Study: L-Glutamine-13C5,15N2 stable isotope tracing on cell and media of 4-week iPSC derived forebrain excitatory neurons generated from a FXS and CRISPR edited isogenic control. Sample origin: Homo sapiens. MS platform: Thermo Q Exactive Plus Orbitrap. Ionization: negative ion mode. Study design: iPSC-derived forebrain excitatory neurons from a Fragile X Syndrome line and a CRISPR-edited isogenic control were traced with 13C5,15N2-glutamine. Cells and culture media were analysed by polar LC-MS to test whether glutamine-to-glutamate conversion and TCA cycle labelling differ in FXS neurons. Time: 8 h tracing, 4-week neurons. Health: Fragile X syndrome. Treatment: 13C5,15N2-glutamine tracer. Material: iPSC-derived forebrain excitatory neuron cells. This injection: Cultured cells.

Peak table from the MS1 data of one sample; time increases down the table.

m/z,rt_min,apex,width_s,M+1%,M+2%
143.035,4.16,1.7e5,6,-,-
205.073,4.16,1.6e5,13,-,-
229.084,4.16,1.6e5,4,-,-
199.062,4.16,1.6e5,12,-,-
241.084,4.16,1.6e5,4,-,-
170.046,4.16,1.5e5,10,-,-
179.057,4.16,1.5e5,12,-,-
199.073,4.16,1.5e5,13,-,-
151.062,4.16,1.5e5,12,-,-
135.970,4.16,1.5e5,125,-,-
182.046,4.16,1.5e5,12,-,-
115.029,4.16,1.5e5,12,-,-
172.051,4.16,1.4e5,12,-,-
224.094,4.16,1.4e5,3,-,-
251.105,4.16,1.4e5,4,-,-
149.035,4.16,1.4e5,13,-,-
232.084,4.16,1.4e5,6,-,-
185.046,4.16,1.4e5,12,-,-
187.073,4.16,1.4e5,12,-,-
201.089,4.16,1.3e5,12,-,-
117.045,4.16,1.3e5,13,-,-
257.116,4.16,1.3e5,4,-,-
223.074,4.16,1.2e5,10,-,-
149.054,4.16,1.2e5,13,-,-
215.093,4.16,1.2e5,13,-,-
213.078,4.16,1.2e5,13,-,-
269.116,4.16,1.1e5,8,-,-
266.116,4.16,1.1e5,7,-,-
217.073,4.16,1.1e5,12,-,-
240.089,4.16,1.1e5,7,-,-
219.088,4.16,1.0e5,12,-,-
252.100,4.16,1.0e5,4,-,-
178.073,4.16,1.0e5,10,-,-
214.109,4.16,1.0e5,10,-,-
244.084,4.16,1.0e5,9,-,-
226.109,4.16,8.8e4,10,-,-
73.016,4.19,2.3e5,7,-,-
156.066,4.19,1.0e5,43,-,-
106.048,4.19,9.9e4,10,-,-
408.124,4.21,1.2e5,28,-,-
